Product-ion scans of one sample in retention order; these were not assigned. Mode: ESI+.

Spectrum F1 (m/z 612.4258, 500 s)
117.093/17, 259.039/32, 269.141/37, 275.032/17, 283.267/22, 315.106/30, 331.098/21, 337.107/19, 609.301/15, 609.352/16, 609.420/26, 610.347/22, 610.407/15, 612.426/1000

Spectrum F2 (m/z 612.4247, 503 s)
117.093/24, 175.136/15, 179.069/12, 180.994/15, 209.062/14, 259.038/13, 269.140/12, 315.103/20, 331.211/13, 563.386/16, 609.342/30, 609.422/27, 610.351/22, 612.425/1000

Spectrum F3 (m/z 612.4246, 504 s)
117.094/18, 175.136/18, 259.039/16, 269.139/15, 283.271/13, 315.103/34, 389.174/17, 389.257/13, 447.299/14, 505.339/19, 563.394/14, 609.341/34, 609.413/15, 612.425/1000

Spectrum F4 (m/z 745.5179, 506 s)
89.062/7, 177.118/6, 184.078/11, 309.281/17, 310.287/19, 311.290/11, 337.115/8, 365.141/9, 743.405/7, 743.498/8, 745.520/1000

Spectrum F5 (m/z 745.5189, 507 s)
133.089/17, 184.076/15, 309.283/12, 310.288/22, 337.109/15, 743.433/14, 743.491/19, 745.519/1000

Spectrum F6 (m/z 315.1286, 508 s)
95.050/12, 105.035/329, 106.037/21, 149.062/1000, 150.066/101, 151.071/12

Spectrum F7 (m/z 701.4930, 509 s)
177.113/8, 184.079/8, 309.282/8, 310.290/20, 311.288/12, 337.117/9, 365.141/19, 659.296/13, 699.459/23, 701.492/1000

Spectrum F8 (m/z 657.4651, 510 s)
89.061/10, 309.282/8, 310.286/16, 337.113/11, 338.114/14, 339.115/28, 655.438/24, 657.465/1000

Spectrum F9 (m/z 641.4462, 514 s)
117.093/25, 157.106/14, 175.135/20, 305.164/11, 325.204/60, 326.206/11, 337.113/44, 338.111/12, 389.260/19, 447.311/12, 505.343/12, 638.434/11, 639.411/16, 641.445/1000

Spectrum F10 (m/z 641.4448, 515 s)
117.094/28, 175.137/9, 186.127/10, 325.203/56, 326.210/7, 337.111/35, 338.112/9, 389.257/12, 447.298/12, 505.343/14, 621.427/10, 638.934/8, 639.416/12, 641.445/1000

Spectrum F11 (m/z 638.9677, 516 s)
115.078/203, 117.093/596, 175.136/569, 215.148/205, 233.180/325, 325.203/1000, 331.213/232, 337.113/656, 389.255/251, 447.298/350, 505.341/189, 563.382/188, 621.436/305, 636.410/182

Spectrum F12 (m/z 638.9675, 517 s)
117.090/478, 157.105/273, 157.125/266, 175.137/539, 186.129/261, 233.179/236, 325.204/1000, 337.109/865, 389.257/562, 447.301/632, 505.346/306, 563.387/340, 621.420/253, 637.427/360

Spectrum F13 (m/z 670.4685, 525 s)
117.091/16, 157.108/15, 175.136/47, 186.131/23, 233.179/15, 337.108/14, 365.144/33, 366.144/18, 389.260/18, 667.398/17, 667.514/38, 668.457/15, 668.525/25, 670.465/1000

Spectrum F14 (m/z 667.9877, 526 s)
99.082/316, 117.093/1000, 175.136/825, 186.130/278, 233.178/443, 313.205/378, 325.205/383, 331.216/323, 365.144/699, 447.306/455, 563.383/328, 664.470/330, 665.443/368, 665.495/263

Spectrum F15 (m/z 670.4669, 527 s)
117.093/30, 175.137/24, 233.178/10, 313.201/10, 365.143/21, 371.244/8, 389.254/15, 447.297/17, 505.337/14, 563.386/12, 621.427/16, 667.520/13, 668.432/9, 670.466/1000

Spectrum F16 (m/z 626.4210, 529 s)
393.975/16, 456.993/17, 477.002/17, 477.999/15, 479.001/35, 540.013/23, 541.018/86, 542.023/20, 559.028/26, 603.425/28, 622.037/38, 623.041/1000, 624.042/245, 626.421/340

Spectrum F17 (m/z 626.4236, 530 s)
413.984/19, 456.997/19, 477.006/21, 478.000/17, 478.997/20, 540.010/23, 541.016/101, 542.013/24, 559.027/46, 622.042/42, 622.926/16, 623.041/1000, 624.042/225, 626.422/173

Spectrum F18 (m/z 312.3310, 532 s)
88.077/146, 89.081/22, 105.035/273, 149.062/825, 150.068/28, 310.311/35, 312.331/1000

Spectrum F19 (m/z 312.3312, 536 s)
88.076/31, 95.051/40, 105.035/458, 116.972/46, 123.084/31, 135.083/36, 149.062/1000, 150.065/43, 310.315/38, 312.331/591

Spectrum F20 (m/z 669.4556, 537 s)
143.106/27, 151.003/37, 169.013/35, 187.026/32, 197.011/86, 325.201/88, 337.112/42, 365.145/131, 561.370/27, 621.422/28, 667.091/59, 667.439/45, 667.510/91, 669.458/1000

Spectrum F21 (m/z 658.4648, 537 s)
115.076/180, 117.093/50, 136.064/53, 305.158/44, 337.111/57, 387.236/59, 445.273/35, 503.324/43, 632.442/47, 632.943/38, 655.443/1000, 655.943/627, 656.445/301, 656.945/68

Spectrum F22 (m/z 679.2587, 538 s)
87.046/24, 108.087/37, 115.077/28, 117.093/70, 137.108/11, 157.123/25, 175.135/54, 233.179/14, 337.109/527, 338.114/104, 365.140/1000, 366.145/220, 367.147/42, 677.447/13

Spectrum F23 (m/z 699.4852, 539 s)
117.092/40, 157.122/10, 175.135/31, 184.076/41, 186.125/12, 233.179/10, 331.214/10, 389.253/23, 447.297/19, 505.341/21, 563.381/14, 621.428/10, 679.465/16, 699.486/1000

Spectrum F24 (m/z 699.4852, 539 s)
117.092/34, 157.106/10, 175.134/20, 184.076/30, 186.128/9, 233.177/9, 331.214/11, 389.256/28, 447.297/23, 505.340/18, 563.383/17, 621.432/14, 679.467/10, 699.486/1000

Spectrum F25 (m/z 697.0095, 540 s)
115.077/243, 117.092/1000, 157.107/515, 175.135/684, 186.125/465, 233.177/345, 313.203/295, 331.212/386, 389.256/737, 447.297/958, 505.341/757, 563.382/511, 621.426/439, 679.467/418

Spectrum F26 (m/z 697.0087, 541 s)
117.093/1000, 157.106/523, 175.135/835, 186.126/468, 233.179/375, 331.213/356, 389.254/748, 447.297/824, 505.342/594, 506.344/264, 563.383/423, 621.426/550, 679.470/440, 680.468/311

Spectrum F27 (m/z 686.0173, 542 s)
115.077/203, 117.093/1000, 157.123/186, 175.135/433, 233.179/212, 313.203/180, 331.214/199, 371.243/143, 389.255/498, 447.299/632, 505.339/524, 563.382/376, 621.427/344, 679.467/290

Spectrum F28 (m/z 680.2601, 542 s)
87.046/46, 99.081/27, 108.087/54, 115.077/36, 117.092/84, 157.124/67, 175.135/58, 233.180/24, 337.108/438, 338.112/83, 365.140/1000, 366.144/204, 367.147/32, 677.957/23

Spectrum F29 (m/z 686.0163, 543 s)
115.077/880, 117.092/878, 157.125/434, 175.135/818, 233.176/504, 313.201/331, 331.215/351, 371.244/271, 389.257/776, 447.299/1000, 505.342/924, 563.386/535, 621.423/631, 679.466/470

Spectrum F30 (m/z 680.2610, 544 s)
87.045/28, 108.087/41, 115.077/34, 117.093/65, 137.109/22, 157.124/35, 175.135/41, 337.109/424, 338.112/85, 365.140/1000, 366.143/209, 367.147/28, 677.454/50, 677.953/28

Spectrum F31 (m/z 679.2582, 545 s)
87.045/27, 99.082/21, 108.087/24, 115.077/43, 117.092/34, 157.125/21, 233.179/22, 337.109/497, 338.110/111, 339.116/23, 365.140/1000, 366.144/256, 367.141/29, 677.453/68

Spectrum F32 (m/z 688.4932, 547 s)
115.077/1000, 117.092/208, 156.096/148, 311.188/195, 329.198/143, 387.241/215, 389.250/130, 445.281/284, 503.326/138, 505.337/134, 563.386/138, 621.424/137, 684.962/416, 685.461/397

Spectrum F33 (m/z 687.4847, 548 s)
115.077/240, 117.092/47, 311.192/52, 329.194/42, 337.105/43, 369.228/39, 387.239/107, 445.283/83, 447.290/47, 661.964/34, 684.462/1000, 684.962/868, 685.465/461, 685.966/100

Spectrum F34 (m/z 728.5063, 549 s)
117.093/29, 157.105/21, 175.136/37, 186.127/21, 389.257/28, 563.381/26, 621.424/24, 724.976/65, 725.504/148, 725.843/137, 726.172/105, 726.512/58, 726.838/25, 728.507/1000

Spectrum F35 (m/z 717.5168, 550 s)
99.082/262, 117.092/1000, 157.124/282, 175.135/466, 186.127/225, 233.178/389, 313.204/265, 331.214/222, 389.255/627, 447.299/531, 505.342/502, 563.384/363, 621.425/312, 679.464/339

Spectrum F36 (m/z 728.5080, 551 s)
117.093/26, 175.135/20, 186.126/22, 389.257/26, 447.299/29, 505.337/28, 563.380/21, 679.467/17, 724.980/22, 725.504/80, 725.840/80, 726.173/52, 726.510/22, 728.507/1000

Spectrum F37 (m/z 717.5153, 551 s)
99.082/299, 115.077/272, 117.092/1000, 157.106/499, 175.135/712, 233.178/375, 313.202/293, 331.213/315, 389.255/791, 447.298/803, 505.341/604, 563.381/503, 621.428/509, 679.467/432

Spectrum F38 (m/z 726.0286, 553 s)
117.092/1000, 157.106/455, 175.135/913, 186.126/619, 233.177/615, 313.203/361, 389.256/957, 447.298/991, 505.339/903, 563.381/786, 621.424/746, 679.468/498, 723.400/413, 724.472/752

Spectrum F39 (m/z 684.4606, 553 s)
117.093/33, 337.107/75, 338.111/93, 339.118/51, 365.139/93, 366.144/111, 367.149/117, 371.244/26, 417.252/27, 505.340/30, 661.459/37, 680.948/205, 681.452/84, 684.462/1000

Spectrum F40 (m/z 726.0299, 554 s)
115.077/282, 117.092/1000, 157.106/346, 157.125/305, 175.135/735, 186.127/622, 233.178/516, 337.108/539, 389.255/779, 447.297/901, 505.342/769, 563.379/721, 621.423/634, 679.469/456

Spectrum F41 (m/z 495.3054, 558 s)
494.574/290, 495.201/25, 495.304/1000, 495.573/133

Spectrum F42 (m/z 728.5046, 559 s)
115.077/54, 117.092/46, 337.112/46, 389.250/36, 447.297/57, 563.384/38, 621.422/36, 725.505/599, 725.838/620, 726.174/443, 726.505/284, 726.842/85, 726.991/54, 728.505/1000

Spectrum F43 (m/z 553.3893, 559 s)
173.155/19, 550.581/22, 550.633/142, 551.634/60, 553.389/1000

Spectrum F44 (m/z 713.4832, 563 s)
108.087/66, 115.077/50, 117.091/82, 137.108/48, 157.124/45, 175.135/63, 233.178/37, 337.106/47, 447.298/79, 505.339/53, 563.382/56, 621.422/38, 690.487/36, 713.482/1000

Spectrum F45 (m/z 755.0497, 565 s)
117.092/701, 157.106/326, 175.135/681, 186.126/563, 233.178/439, 331.212/301, 389.257/779, 447.297/1000, 448.299/229, 505.339/711, 563.382/599, 621.422/575, 679.468/433, 737.504/433

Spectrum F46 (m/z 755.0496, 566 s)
115.077/365, 117.093/886, 157.106/387, 157.122/368, 175.135/819, 186.127/449, 233.178/413, 389.255/849, 447.297/1000, 505.340/761, 563.384/813, 621.425/708, 679.467/616, 737.506/482

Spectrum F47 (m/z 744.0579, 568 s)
99.082/361, 115.077/710, 117.092/1000, 157.106/387, 175.136/767, 233.176/455, 331.210/386, 389.256/767, 447.297/787, 505.339/815, 563.380/738, 621.425/649, 679.467/470, 742.503/609

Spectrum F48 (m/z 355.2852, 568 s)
115.965/55, 284.298/70, 355.286/1000

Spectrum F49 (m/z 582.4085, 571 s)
115.112/25, 173.154/22, 337.112/10, 582.409/1000

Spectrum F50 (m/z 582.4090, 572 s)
173.155/19, 267.158/12, 337.109/22, 558.022/16, 582.409/1000

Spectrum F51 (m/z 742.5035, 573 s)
87.045/47, 115.078/33, 117.091/25, 157.124/19, 337.113/32, 389.251/26, 417.251/19, 447.295/24, 505.338/21, 563.386/23, 679.464/31, 719.999/16, 737.513/19, 742.502/1000

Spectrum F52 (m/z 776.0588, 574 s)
115.077/244, 117.092/818, 157.105/276, 157.124/317, 175.135/693, 186.127/278, 233.177/510, 389.252/544, 447.297/1000, 505.338/701, 563.380/600, 621.425/586, 679.466/451, 737.511/336

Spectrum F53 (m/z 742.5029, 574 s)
87.045/38, 115.077/39, 175.135/19, 184.072/19, 233.176/21, 337.110/34, 447.296/29, 475.298/21, 505.335/23, 563.383/23, 679.465/24, 719.498/32, 737.514/26, 742.503/1000

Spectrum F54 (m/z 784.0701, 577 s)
117.092/886, 157.106/408, 175.134/804, 186.126/593, 215.148/399, 233.178/501, 389.255/925, 447.296/1000, 505.340/970, 563.380/978, 564.386/374, 621.421/822, 679.467/739, 737.507/515

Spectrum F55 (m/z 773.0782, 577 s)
115.077/477, 117.092/1000, 157.125/425, 175.135/837, 186.126/365, 233.177/485, 331.212/393, 389.253/749, 447.297/979, 505.338/854, 563.380/800, 621.425/710, 679.467/536, 737.509/391

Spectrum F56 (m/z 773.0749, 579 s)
115.077/592, 117.092/1000, 157.124/389, 175.135/825, 233.177/409, 331.212/307, 389.253/825, 447.296/822, 505.338/939, 563.380/672, 621.421/635, 679.465/501, 737.508/496, 771.525/304

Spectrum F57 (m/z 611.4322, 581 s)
173.155/27, 184.891/16, 261.111/15, 337.108/15, 423.362/93, 424.367/38, 609.347/32, 611.430/1000

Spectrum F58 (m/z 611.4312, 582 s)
173.156/28, 267.160/9, 337.107/12, 423.368/17, 445.321/8, 609.349/25, 611.430/1000

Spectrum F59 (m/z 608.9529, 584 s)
115.111/589, 173.156/1000, 174.159/398, 337.107/481

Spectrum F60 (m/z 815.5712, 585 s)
99.081/27, 117.092/45, 157.104/34, 175.134/33, 186.126/45, 389.255/39, 447.296/51, 505.339/41, 563.378/42, 564.384/21, 621.422/39, 679.460/24, 737.514/23, 815.568/1000

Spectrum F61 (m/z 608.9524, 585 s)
173.156/1000, 365.138/356

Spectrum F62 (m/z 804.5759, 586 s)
115.077/416, 117.092/1000, 157.105/292, 175.133/582, 186.127/312, 233.177/500, 331.212/325, 389.255/600, 447.296/709, 505.339/743, 563.379/660, 621.420/451, 679.461/431, 737.510/401

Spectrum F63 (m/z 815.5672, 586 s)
117.092/31, 157.105/18, 175.134/31, 186.127/21, 331.210/20, 389.253/32, 447.297/40, 505.338/47, 563.379/48, 621.424/47, 679.461/30, 737.505/20, 795.553/18, 815.568/1000

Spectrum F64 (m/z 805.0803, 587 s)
115.076/362, 117.092/950, 157.124/393, 175.135/1000, 233.178/617, 331.211/332, 389.255/798, 447.296/880, 505.338/845, 563.379/744, 621.422/642, 679.468/632, 737.508/511, 795.546/370

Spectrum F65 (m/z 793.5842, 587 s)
87.045/339, 99.081/298, 108.086/719, 115.077/450, 117.092/1000, 118.096/141, 137.108/462, 157.124/593, 166.129/226, 175.134/986, 233.177/580, 291.223/115, 337.105/175, 367.275/125

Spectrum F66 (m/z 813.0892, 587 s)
117.092/1000, 157.105/423, 157.125/422, 175.134/638, 186.127/510, 233.177/475, 389.253/577, 447.298/828, 505.339/845, 563.382/671, 621.422/773, 679.463/688, 737.503/381, 795.552/426

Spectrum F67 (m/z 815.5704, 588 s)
117.093/36, 157.106/22, 157.123/17, 175.135/27, 186.126/30, 389.255/32, 447.298/50, 505.338/44, 563.382/47, 621.422/37, 679.467/31, 737.504/24, 795.549/20, 815.568/1000

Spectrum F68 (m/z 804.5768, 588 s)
99.081/337, 117.092/1000, 157.123/405, 175.135/771, 186.126/345, 233.176/427, 389.254/647, 447.297/716, 505.339/724, 563.380/697, 621.423/673, 679.465/482, 737.506/425, 795.554/315

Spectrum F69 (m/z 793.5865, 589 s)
87.045/324, 99.080/252, 108.087/755, 115.077/335, 117.092/1000, 137.108/366, 157.125/380, 166.130/197, 175.135/872, 195.152/103, 233.177/440, 291.220/167, 309.229/101, 367.273/140

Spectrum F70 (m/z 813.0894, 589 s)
117.092/994, 157.105/493, 157.123/503, 175.134/814, 186.126/598, 233.176/445, 389.254/812, 447.296/864, 505.339/999, 563.380/1000, 621.424/942, 679.464/795, 737.508/521, 795.554/565

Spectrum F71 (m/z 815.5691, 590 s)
117.092/29, 157.105/16, 157.123/14, 175.134/30, 186.126/22, 233.178/17, 389.253/33, 447.297/48, 505.339/41, 563.382/31, 621.423/35, 679.465/26, 737.509/23, 815.569/1000

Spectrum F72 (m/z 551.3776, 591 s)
117.093/70, 154.058/78, 174.074/139, 175.071/111, 203.096/142, 209.034/120, 233.115/87, 247.047/83, 249.065/134, 337.110/62, 389.256/88, 447.293/76, 505.334/119, 551.376/1000

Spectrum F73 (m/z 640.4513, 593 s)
115.111/15, 117.092/10, 173.158/29, 325.201/49, 326.205/14, 337.070/10, 337.106/51, 640.451/1000

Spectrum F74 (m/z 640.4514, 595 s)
115.112/22, 117.092/10, 173.156/29, 325.202/42, 326.207/9, 337.106/36, 640.451/1000

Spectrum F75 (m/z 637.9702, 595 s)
115.113/561, 117.091/260, 173.155/1000, 175.133/299, 231.194/275, 289.236/275, 325.201/445, 337.108/964, 338.113/307, 635.112/254

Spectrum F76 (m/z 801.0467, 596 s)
87.044/112, 115.076/91, 117.092/153, 175.133/132, 186.128/73, 389.252/86, 447.294/116, 505.337/90, 563.388/78, 621.422/101, 679.463/116, 745.186/79, 745.516/71, 801.045/1000

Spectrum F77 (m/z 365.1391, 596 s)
243.101/128, 365.139/1000

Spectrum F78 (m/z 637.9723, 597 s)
115.114/471, 117.093/398, 173.156/1000, 175.135/443, 231.195/419, 325.210/509, 337.104/854

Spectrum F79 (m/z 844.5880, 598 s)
117.091/43, 175.134/51, 186.125/38, 215.147/31, 233.179/27, 389.256/45, 447.296/46, 505.337/58, 563.382/35, 621.421/45, 679.463/44, 737.508/34, 795.556/28, 844.590/1000

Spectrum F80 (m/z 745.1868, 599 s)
117.092/50, 175.134/64, 380.250/60, 389.250/45, 409.272/47, 438.292/40, 447.298/44, 467.312/93, 505.341/59, 525.356/44, 554.876/41, 563.383/41, 737.505/47, 745.186/1000

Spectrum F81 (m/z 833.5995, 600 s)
115.077/315, 117.092/1000, 157.105/369, 157.124/468, 175.135/718, 186.125/428, 233.175/398, 389.253/434, 447.297/768, 505.339/641, 563.379/614, 621.421/584, 679.465/536, 737.506/487

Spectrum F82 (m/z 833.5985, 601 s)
115.077/430, 117.092/1000, 157.124/424, 175.135/702, 186.127/452, 233.177/412, 331.212/311, 389.254/646, 447.296/724, 505.340/563, 563.380/621, 621.421/576, 679.466/634, 737.504/365

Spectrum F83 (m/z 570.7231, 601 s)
174.074/62, 203.095/61, 209.035/37, 232.114/48, 247.049/39, 249.069/37, 307.109/31, 337.107/36, 365.147/38, 389.252/55, 481.234/36, 505.334/39, 563.378/47, 570.722/1000

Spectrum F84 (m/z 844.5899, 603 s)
117.092/34, 157.106/25, 157.123/22, 175.134/32, 186.126/30, 389.253/40, 447.296/44, 505.338/51, 563.379/46, 621.421/35, 679.463/36, 737.506/29, 795.551/20, 844.589/1000

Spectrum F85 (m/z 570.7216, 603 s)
155.080/30, 174.073/59, 175.071/40, 203.095/55, 204.092/27, 232.118/40, 247.048/33, 249.064/54, 307.105/26, 389.255/41, 447.296/35, 505.334/31, 563.378/38, 570.722/1000

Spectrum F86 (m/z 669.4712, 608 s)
115.113/17, 117.092/18, 173.156/47, 337.108/12, 365.138/28, 669.472/1000

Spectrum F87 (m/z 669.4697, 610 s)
115.111/18, 173.158/33, 231.198/16, 325.203/32, 365.139/25, 667.789/20, 669.471/1000

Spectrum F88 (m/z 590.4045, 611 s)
117.092/26, 174.076/32, 203.093/32, 232.113/28, 233.114/22, 249.069/23, 389.247/31, 409.268/27, 438.292/28, 447.294/63, 467.315/25, 505.340/39, 563.382/36, 590.404/1000

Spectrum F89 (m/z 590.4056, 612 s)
174.074/54, 203.092/21, 209.033/22, 232.115/31, 249.062/40, 261.138/23, 307.105/22, 389.254/44, 438.289/29, 447.295/35, 467.311/24, 505.335/44, 563.380/33, 590.405/1000

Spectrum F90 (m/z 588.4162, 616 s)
155.080/385, 174.074/1000, 203.095/596, 232.116/509, 233.113/240, 249.065/457, 313.199/277, 365.146/246, 371.247/263, 389.253/425, 447.297/603, 481.229/246, 505.333/339, 563.380/450

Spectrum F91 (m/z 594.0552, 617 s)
174.073/94, 203.093/62, 209.033/91, 232.118/59, 247.049/104, 249.064/117, 305.090/74, 307.104/69, 365.148/81, 505.340/69, 590.405/351, 590.739/1000, 591.074/475, 591.405/180

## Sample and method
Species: Homo sapiens
Acquired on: maXis
Preparation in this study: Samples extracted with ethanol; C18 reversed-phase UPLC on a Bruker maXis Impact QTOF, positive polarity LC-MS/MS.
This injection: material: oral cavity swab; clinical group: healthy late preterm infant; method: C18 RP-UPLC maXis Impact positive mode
